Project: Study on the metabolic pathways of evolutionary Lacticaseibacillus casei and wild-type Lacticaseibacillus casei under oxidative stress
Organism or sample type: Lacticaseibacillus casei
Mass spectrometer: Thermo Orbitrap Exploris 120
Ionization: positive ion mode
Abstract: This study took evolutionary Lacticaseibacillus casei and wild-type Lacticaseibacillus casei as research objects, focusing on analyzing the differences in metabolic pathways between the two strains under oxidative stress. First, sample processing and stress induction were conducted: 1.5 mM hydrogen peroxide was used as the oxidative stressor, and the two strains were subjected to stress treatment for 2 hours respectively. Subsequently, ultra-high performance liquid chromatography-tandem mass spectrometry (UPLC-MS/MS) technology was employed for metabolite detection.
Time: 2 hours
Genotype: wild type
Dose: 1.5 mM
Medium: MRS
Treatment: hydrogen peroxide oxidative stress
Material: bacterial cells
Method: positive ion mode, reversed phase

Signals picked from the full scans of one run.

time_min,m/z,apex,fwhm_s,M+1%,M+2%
0.51,169.046,3.0e6,3,-,-
0.51,271.916,2.5e6,3,-,-
0.51,72.028,2.2e6,3,-,-
0.51,139.018,2.1e6,4,-,-
0.51,207.111,2.1e6,4,25,-
0.51,246.144,1.9e6,3,-,-
0.51,246.132,2.7e6,4,20,-
0.51,213.614,2.3e6,4,-,-
0.51,91.542,2.2e6,3,-,-
0.52,94.547,1.0e7,3,-,-
0.52,109.522,9.3e6,3,-,-
0.52,254.942,9.1e6,3,-,-
0.52,295.969,7.6e6,3,19,18
0.52,75.032,6.1e6,3,-,-
0.52,272.952,5.5e6,2,23,22
0.52,272.942,3.7e6,3,-,-
0.52,70.514,3.5e6,2,-,-
0.52,72.009,2.6e6,3,-,-
0.52,89.545,2.4e6,3,-,-
0.52,244.947,2.4e6,3,-,-
0.52,91.014,2.2e6,3,-,-
0.52,127.003,2.1e6,3,-,-
0.52,200.103,2.1e6,3,-,-
0.52,263.933,1.9e6,2,-,-
0.52,138.511,1.9e6,3,-,-
0.52,97.991,1.3e7,3,-,-
0.52,111.009,1.1e7,2,-,-
0.52,86.096,1.1e7,2,6,-
0.52,91.027,1.0e7,3,-,-
0.52,257.977,9.7e6,3,12,14
0.52,270.919,9.5e6,3,-,-
0.52,143.997,8.5e6,3,-,-
0.52,102.553,8.0e6,2,-,-
0.52,280.993,6.7e6,3,15,17
0.52,112.967,6.5e6,3,-,-
0.52,100.024,6.3e6,2,12,13
0.52,255.945,6.0e6,3,-,-
0.52,198.940,5.8e6,3,-,-
0.52,216.951,5.2e6,3,13,16
0.52,102.535,4.8e6,3,-,-
0.52,77.500,4.7e6,3,-,-
0.52,124.041,3.9e6,3,-,-
0.52,129.020,3.9e6,3,-,-
0.52,190.979,3.8e6,3,-,-
0.52,149.953,3.7e6,3,-,-
0.52,92.522,3.4e6,3,-,-
0.52,133.584,3.2e6,2,-,-
0.52,209.624,2.8e6,2,36,-
0.52,95.545,2.8e6,3,-,-
0.52,195.621,2.8e6,3,-,-
0.52,71.530,2.7e6,2,-,-
0.52,158.972,2.5e6,3,-,-
0.52,192.976,2.5e6,3,-,-
0.52,90.028,2.5e6,3,-,-
0.52,138.066,2.4e6,2,-,-
0.52,229.893,2.1e6,3,-,-
0.52,124.086,2.1e6,3,-,-
0.53,84.081,8.0e6,1,-,-
0.53,103.123,7.0e6,2,-,-
0.53,214.918,4.7e6,3,-,-
0.53,89.510,4.0e6,3,-,-
0.53,110.541,3.8e6,3,-,-
0.53,146.087,2.2e6,2,-,-
0.53,72.081,2.1e6,3,-,-
0.53,131.081,2.1e6,3,-,-
0.53,139.098,1.9e6,4,-,-
0.53,99.531,4.4e6,3,-,-
0.53,130.492,2.1e6,3,-,-
0.54,102.571,8.9e6,2,-,-
0.54,109.579,5.1e6,3,-,-
0.54,129.576,4.2e6,2,-,-
0.54,275.171,3.7e6,3,-,-
0.54,168.082,3.5e6,2,-,-
0.54,175.089,3.4e6,2,-,-
0.54,138.089,3.3e6,2,-,-
0.54,117.576,2.6e6,2,-,-
0.54,124.584,2.5e6,2,-,-
0.54,182.902,2.4e6,3,-,-
0.54,138.581,2.3e6,2,-,-
0.54,153.095,2.3e6,2,-,-
0.54,115.579,2.1e6,2,-,-
0.54,181.600,2.0e6,3,-,-
0.54,218.150,1.3e7,2,11,-
0.54,116.071,1.1e7,1,-,-
0.54,213.098,8.9e6,2,-,-
0.54,146.081,8.8e6,2,-,-
0.54,265.176,7.6e6,3,-,-
0.54,114.061,6.9e6,1,-,-
0.54,234.145,6.7e6,2,-,-
0.54,276.155,6.5e6,2,-,-
0.54,248.160,6.2e6,2,9,-
0.54,121.068,5.7e6,2,-,-
0.54,115.087,4.9e6,2,-,-
0.54,116.574,4.8e6,2,-,-
0.54,261.156,4.3e6,3,-,-
0.54,129.102,4.2e6,1,-,-
0.54,107.053,4.1e6,2,-,-
0.54,262.140,3.4e6,2,-,-
0.54,212.103,3.3e6,2,-,-
0.54,243.109,3.2e6,2,-,-
0.54,145.097,3.1e6,2,-,-
0.54,148.110,3.0e6,2,-,-
0.54,278.135,2.8e6,2,-,-
0.54,262.151,2.6e6,2,-,-
0.54,122.586,2.2e6,2,-,-
0.55,295.150,1.2e7,2,12,-
0.55,227.114,4.8e6,2,-,-
0.55,241.129,3.4e6,3,-,-
0.55,325.160,3.4e6,2,-,-
0.55,215.088,6.8e6,2,-,-
0.55,231.065,6.6e6,2,-,-
0.55,237.070,2.1e6,1,-,-
0.55,292.198,2.1e6,2,-,-
0.55,122.058,2.1e6,3,-,-
0.56,331.148,7.1e6,2,14,-
0.56,155.079,2.4e6,2,-,-
0.56,185.089,2.3e6,2,-,-
0.56,288.922,1.9e6,2,-,-
0.56,178.059,8.5e6,3,8,-
0.56,122.924,7.7e6,1,-,-
0.56,359.165,3.0e6,2,-,-
0.56,177.061,3.0e6,2,-,-
0.56,427.152,2.7e6,2,-,-
0.56,455.158,2.7e6,2,-,-
0.56,185.069,2.2e6,2,-,-
0.56,175.109,2.2e6,3,-,-
0.56,365.188,2.1e6,2,-,-
0.57,327.052,1.1e7,2,10,-
0.57,259.064,8.7e6,2,10,-
0.57,395.039,4.4e6,2,13,-
0.57,353.130,2.9e6,2,-,-
0.57,531.014,2.5e6,2,-,-
0.57,347.122,2.3e6,3,-,-
0.57,343.026,1.2e7,2,8,7
0.57,275.038,6.7e6,2,-,-
0.57,200.041,6.2e6,2,-,-
0.57,359.000,5.3e6,2,-,-
0.57,411.013,5.3e6,2,-,-
0.57,479.001,4.7e6,2,-,-
0.57,546.988,4.1e6,2,-,-
0.57,463.027,3.6e6,2,-,-
0.57,223.025,3.6e6,2,-,-
0.57,562.962,3.3e6,2,-,-
0.57,494.975,3.3e6,2,-,-
0.57,193.035,2.6e6,2,-,-
0.57,614.975,2.6e6,2,-,-
0.57,630.949,2.5e6,1,-,-
0.58,362.926,7.0e6,2,-,-
0.58,355.058,6.7e6,2,7,-
0.58,430.914,6.0e6,2,-,-
0.58,216.015,5.0e6,3,-,-
0.58,294.939,4.4e6,2,-,-
0.58,498.901,3.6e6,2,-,-
0.58,426.987,3.3e6,2,-,-
0.58,491.033,3.2e6,2,-,-
0.58,734.812,2.9e6,2,-,-
0.58,194.033,2.4e6,3,-,-
0.58,566.889,2.2e6,2,-,-
0.58,291.012,2.2e6,2,-,-
0.58,718.838,2.1e6,2,-,-
0.58,351.990,2.0e6,2,-,-
0.58,698.937,2.0e6,1,-,-
0.58,710.969,2.0e6,2,-,-
0.58,462.862,1.5e7,2,5,15
0.58,158.964,1.4e7,2,-,-
0.58,446.888,1.3e7,2,8,7
0.58,310.913,1.2e7,2,5,6
0.58,326.887,1.0e7,2,-,-
0.58,371.032,9.4e6,2,9,6
0.58,478.836,8.5e6,2,-,-
0.58,530.849,8.4e6,2,-,-
0.58,106.951,8.0e6,2,-,-
0.58,189.160,7.8e6,3,13,-
0.58,287.070,7.7e6,2,7,-
0.58,514.875,7.4e6,2,12,12
0.58,546.823,6.6e6,2,-,-
0.58,598.837,6.3e6,2,11,20
0.58,614.811,5.0e6,2,-,-
0.58,342.861,4.8e6,2,-,-
0.58,582.863,4.8e6,2,-,-
0.58,666.825,4.7e6,2,-,-
0.58,439.019,4.5e6,2,-,-
0.58,507.007,4.4e6,2,-,-
0.58,682.798,4.3e6,2,-,-
0.58,574.994,4.1e6,2,15,-
0.58,590.968,4.0e6,2,-,-
0.58,522.981,3.7e6,2,-,-
0.58,454.993,3.7e6,2,-,-
0.58,650.851,3.6e6,2,-,-
0.58,423.045,3.5e6,2,-,-
0.58,750.786,3.2e6,2,-,-
0.58,658.956,2.9e6,2,-,-
0.58,642.982,2.6e6,2,-,-
0.58,698.773,2.6e6,2,-,-
0.58,630.785,2.5e6,2,-,-
0.58,726.944,2.4e6,2,-,-
0.58,559.020,2.3e6,2,-,-
0.58,802.799,2.3e6,1,-,-
0.58,766.760,2.2e6,1,-,-
0.58,480.834,2.2e6,2,-,-
0.58,818.774,2.1e6,1,-,-
0.59,274.873,1.2e7,2,-,-
0.59,190.912,9.2e6,2,-,-
0.59,410.848,7.5e6,2,-,-
0.59,218.043,7.4e6,3,-,-
0.59,303.044,7.4e6,2,8,-
0.59,188.176,6.2e6,4,-,-
0.59,179.090,5.9e6,3,-,-
0.59,387.006,5.2e6,2,11,17
0.59,124.923,4.1e6,2,-,-
0.59,494.810,3.2e6,2,-,-
0.59,562.797,3.2e6,2,-,-
0.59,319.018,3.0e6,2,-,-
0.59,276.871,2.6e6,2,-,-
0.59,426.822,2.5e6,1,-,-
0.59,606.942,2.4e6,2,-,-
0.59,538.955,2.0e6,2,-,-
0.59,202.069,1.0e7,4,-,-
0.59,251.031,6.5e6,2,-,-
0.59,349.231,4.8e6,2,13,-
0.59,316.879,4.0e6,1,-,-
0.59,332.853,4.0e6,1,-,-
0.59,371.213,2.8e6,3,-,-
0.59,400.840,2.6e6,1,-,-
0.59,468.828,2.6e6,1,-,-
0.59,196.048,2.3e6,3,-,-
0.59,359.153,2.3e6,2,-,-
0.59,384.866,2.2e6,1,-,-
0.59,484.802,2.0e6,1,-,-
0.60,180.904,1.4e7,2,-,-
0.60,196.878,1.1e7,2,-,-
0.60,265.112,8.2e6,2,13,-
0.60,248.891,5.1e6,1,-,-
0.60,165.988,4.2e6,1,-,-
0.60,264.865,3.8e6,1,-,-
0.60,271.952,3.6e6,1,-,-
0.60,212.852,2.9e6,1,-,-
0.60,301.963,2.9e6,1,-,-
0.60,120.003,2.6e6,1,-,-
0.60,181.962,2.4e6,1,-,-
0.60,357.250,2.3e6,2,-,-
0.60,255.978,2.3e6,1,-,-
0.60,135.977,2.1e6,1,-,-
0.60,232.917,2.0e6,1,-,-
0.60,192.999,6.3e6,1,-,-
0.60,177.025,5.1e6,1,-,-
0.60,150.014,3.6e6,1,-,-
0.60,317.060,3.3e6,1,-,-
0.60,164.930,3.0e6,1,-,-
0.60,333.034,2.3e6,1,-,-
0.61,142.948,8.1e6,1,-,-
0.61,158.922,7.7e6,1,-,-
0.61,278.881,7.6e6,1,-,-
0.61,432.222,7.5e6,1,17,-
0.61,176.116,6.3e6,4,-,-
0.61,262.907,5.5e6,1,-,-
0.61,171.017,5.2e6,1,-,-
0.61,246.181,4.7e6,2,-,-
0.61,158.092,4.7e6,4,-,-
0.61,178.009,4.2e6,1,-,-
0.61,193.983,4.0e6,1,-,-
0.61,174.896,3.6e6,1,-,-
0.61,294.855,3.6e6,1,-,-
0.61,192.024,3.5e6,1,-,-
0.61,303.178,3.5e6,1,-,-
0.61,123.594,3.0e6,2,-,-
0.61,295.078,2.8e6,1,-,-
0.61,189.135,2.5e6,2,-,-
0.61,246.156,2.4e6,5,-,-
0.61,157.108,2.1e6,4,-,-
0.61,136.589,2.0e6,3,-,-
0.61,102.055,1.3e7,1,-,-
0.61,155.043,1.1e7,1,-,-
0.61,74.060,9.6e6,1,8,-
0.61,323.011,9.3e6,1,-,-
0.61,219.027,9.1e6,1,-,-
0.61,225.098,9.0e6,1,9,-
0.61,329.193,7.4e6,2,-,-
0.61,162.076,6.9e6,2,-,-
0.61,290.146,6.7e6,1,-,-
0.61,180.087,6.4e6,5,-,-
0.61,188.035,6.0e6,1,-,-
0.61,255.145,5.3e6,1,-,-
0.61,383.116,4.6e6,1,-,-
0.61,274.090,4.3e6,1,-,-
0.61,244.166,4.2e6,4,-,-
0.61,347.167,4.1e6,1,-,-
0.61,260.074,4.0e6,1,-,-
0.61,361.183,4.0e6,1,-,-
0.61,318.130,3.6e6,1,-,-
0.61,261.156,3.5e6,1,-,-
0.61,338.985,3.5e6,1,-,-
0.61,319.161,3.4e6,1,-,-
0.61,238.045,3.4e6,1,-,-
0.61,304.162,3.2e6,2,-,-
0.61,224.113,3.1e6,1,-,-
0.61,126.066,2.7e6,1,-,-
0.61,191.114,2.6e6,2,-,-
0.61,365.696,2.5e6,2,-,-
0.61,204.009,2.5e6,1,-,-
0.61,295.150,2.2e6,1,-,-
0.61,290.064,2.2e6,1,-,-
0.61,347.204,2.2e6,1,-,-
0.61,290.085,2.1e6,1,-,-
0.62,364.121,1.4e7,2,17,-
0.62,204.098,5.7e6,1,-,-
0.62,238.092,5.7e6,2,-,-
0.62,380.095,5.5e6,2,11,-
0.62,165.100,5.2e6,2,-,-
0.62,216.134,4.7e6,2,-,-
0.62,116.034,4.2e6,3,-,-
0.62,689.211,4.1e6,1,-,-
0.62,277.139,3.8e6,3,-,-
0.62,170.042,3.6e6,1,-,-
0.62,216.063,3.1e6,3,-,-
0.62,117.102,3.1e6,2,-,-
0.62,243.145,2.6e6,2,-,-
0.62,253.129,2.6e6,2,-,-
0.62,179.128,2.5e6,2,-,-
0.62,321.140,2.2e6,2,-,-
0.62,233.124,2.1e6,2,-,-
0.62,268.103,1.4e7,2,13,-
0.62,132.066,1.3e7,2,-,-
0.62,295.114,1.2e7,2,10,-
0.62,186.124,1.1e7,2,12,-
0.62,88.039,9.6e6,3,-,-
0.62,184.073,7.3e6,3,-,-
0.62,250.092,7.1e6,2,-,-
0.62,274.187,6.5e6,2,-,-
0.62,159.076,5.6e6,2,-,-
0.62,112.051,4.8e6,2,-,-
0.62,497.058,3.7e6,5,-,-
0.62,221.077,2.7e6,2,-,-
0.62,277.103,2.5e6,2,-,-
0.62,137.597,2.4e6,2,-,-
0.62,91.052,2.1e6,2,-,-
0.62,238.129,2.1e6,2,-,-
0.62,248.113,1.5e7,3,11,-
0.62,115.087,1.4e7,2,-,-
0.62,203.150,5.0e6,2,-,-
0.62,74.024,4.1e6,3,-,-
0.62,207.097,3.1e6,2,-,-
0.62,814.282,3.1e6,1,-,-
0.62,216.086,3.0e6,2,-,-
0.63,189.087,1.1e7,2,8,-
0.63,177.087,8.4e6,2,-,-
0.63,191.066,6.7e6,3,-,-
0.63,85.028,5.1e6,1,-,-
0.63,275.135,4.4e6,2,-,-
0.63,248.088,4.1e6,3,-,-
0.63,75.026,2.9e6,2,-,-
0.63,338.156,2.2e6,3,-,-
0.63,594.224,2.2e6,2,-,-
0.63,376.146,2.1e6,2,-,-
0.63,278.087,2.1e6,3,-,-
0.63,264.108,8.9e6,3,-,-
0.63,230.114,7.4e6,2,-,-
0.63,652.229,4.8e6,2,24,-
0.63,247.140,3.8e6,2,-,-
0.63,230.150,2.9e6,2,-,-
0.64,325.113,1.0e7,3,10,-
0.64,292.103,9.5e6,3,18,-
0.64,229.129,6.5e6,2,14,-
0.64,282.087,4.5e6,2,-,-
0.64,253.093,3.0e6,2,-,-
0.64,149.027,2.7e6,2,-,-
0.64,239.114,2.6e6,2,-,-
0.64,401.124,2.4e6,2,-,-
0.64,238.117,2.1e6,3,-,-
0.64,249.072,2.0e6,2,-,-
0.64,427.095,2.0e6,2,-,-
0.64,88.076,1.1e7,3,7,-
0.64,244.140,7.1e6,2,-,-
0.64,186.616,5.2e6,2,-,-
0.64,603.153,4.8e6,2,20,-
0.64,221.113,4.2e6,2,-,-
0.64,380.108,3.9e6,2,30,-
0.64,527.158,3.5e6,4,-,-
0.64,595.035,2.9e6,4,-,-
0.64,339.064,2.8e6,3,-,-
0.64,271.151,2.8e6,2,-,-
0.64,462.182,2.5e6,3,-,-
0.64,512.022,2.2e6,4,48,-
0.64,274.127,2.1e6,1,-,-
0.64,303.130,2.0e6,2,-,-
0.65,70.065,1.1e7,1,-,-
0.65,235.092,9.6e6,3,-,-
0.65,490.177,8.9e6,3,19,-
0.65,203.103,8.1e6,2,12,-
0.65,85.028,7.2e6,3,-,-
0.65,231.623,5.7e6,2,20,-
0.65,187.071,5.6e6,2,-,-
0.65,225.016,5.6e6,3,-,-
0.65,432.171,5.5e6,3,18,-
0.65,333.141,5.2e6,2,14,-
0.65,219.047,5.0e6,3,-,-
0.65,372.224,4.3e6,2,-,-
0.65,193.623,4.2e6,2,19,-
0.65,441.100,4.0e6,3,-,-
0.65,476.161,2.9e6,3,-,-
